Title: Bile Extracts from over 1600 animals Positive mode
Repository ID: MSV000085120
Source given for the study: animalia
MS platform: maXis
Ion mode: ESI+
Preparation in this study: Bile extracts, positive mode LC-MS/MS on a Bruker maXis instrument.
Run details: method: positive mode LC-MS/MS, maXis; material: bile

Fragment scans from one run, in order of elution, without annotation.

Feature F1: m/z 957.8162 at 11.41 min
VS > 60 %:
957.8138
S 25–60 %:
955.7942
M 5–25 %:
955.7228 / 953.7917 / 702.5773 / 701.5553 / 699.5485 / 381.2842 / 362.9286 / 353.2658 / 351.2471 / 226.9594 / 226.9265 / 158.9685

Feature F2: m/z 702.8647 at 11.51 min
VS > 60 %:
226.9532
M 5–25 %:
362.9264 / 294.9337 / 227.9498 / 226.8926 / 158.9643
W ≤ 5 %:
430.9009 / 278.1655 / 228.9533

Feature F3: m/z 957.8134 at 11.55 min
VS > 60 %:
957.8218
M 5–25 %:
955.8100 / 954.7701 / 953.8138 / 953.7810 / 701.5573 / 675.5420 / 549.4825 / 381.3078 / 351.2432 / 226.9564 / 199.0754
W ≤ 5 %:
353.2824 / 227.9531

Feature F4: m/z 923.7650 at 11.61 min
VS > 60 %:
923.7632
S 25–60 %:
319.2177 / 226.9514
M 5–25 %:
852.7177 / 643.5217 / 641.5230 / 641.4683 / 615.4566 / 391.1491 / 341.2160 / 321.2339 / 294.9327 / 243.9398 / 158.9498

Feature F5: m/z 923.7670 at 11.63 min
VS > 60 %:
923.7654
S 25–60 %:
319.2194
M 5–25 %:
853.6682 / 852.6910 / 851.7188 / 668.5089 / 641.5157 / 639.5023 / 613.4778 / 447.9208 / 321.2452 / 226.9580 / 226.9298 / 158.9624

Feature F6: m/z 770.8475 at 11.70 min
VS > 60 %:
226.9515
M 5–25 %:
430.9127 / 362.9133 / 294.9467 / 158.9659
W ≤ 5 %:
768.7217 / 599.4807 / 405.3072 / 367.2967 / 294.8488 / 228.9566 / 184.0732 / 100.1269

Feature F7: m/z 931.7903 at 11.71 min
VS > 60 %:
931.8013
M 5–25 %:
929.7869 / 929.7457 / 928.7862 / 676.5612 / 675.5563 / 647.5415 / 382.3039 / 379.2654 / 351.2484 / 319.0043 / 226.9502 / 200.9468 / 109.1189

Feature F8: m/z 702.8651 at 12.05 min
VS > 60 %:
226.9523
S 25–60 %:
158.9635
M 5–25 %:
362.9214 / 294.9352
W ≤ 5 %:
430.9271 / 363.9095 / 294.9052 / 162.0558

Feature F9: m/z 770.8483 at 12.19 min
VS > 60 %:
226.9520
M 5–25 %:
628.5397 / 627.5284 / 430.9064 / 362.9265 / 341.2984 / 294.9374 / 184.0764 / 164.0110 / 158.9584
W ≤ 5 %:
362.8427 / 342.3101 / 203.1838 / 95.0853

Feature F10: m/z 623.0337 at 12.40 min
VS > 60 %:
623.0292 / 540.0070
S 25–60 %:
558.0239 / 477.9922 / 475.9881
M 5–25 %:
540.9959 / 457.9735 / 455.9854 / 415.9695 / 413.9705 / 393.9743 / 351.9578 / 331.9538 / 289.9504

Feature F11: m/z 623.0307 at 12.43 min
VS > 60 %:
623.0300 / 540.0019
S 25–60 %:
477.9887
M 5–25 %:
559.0183 / 558.0173 / 541.0066 / 475.9911 / 455.9890 / 415.9614 / 413.9791 / 393.9709 / 351.9561 / 331.9526 / 289.9428

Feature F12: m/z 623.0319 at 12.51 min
VS > 60 %:
623.0323 / 540.0063
S 25–60 %:
558.0157 / 477.9877
M 5–25 %:
559.0193 / 541.0109 / 475.9928 / 455.9843 / 415.9760 / 413.9801 / 393.9705 / 351.9620 / 349.9623 / 331.9543
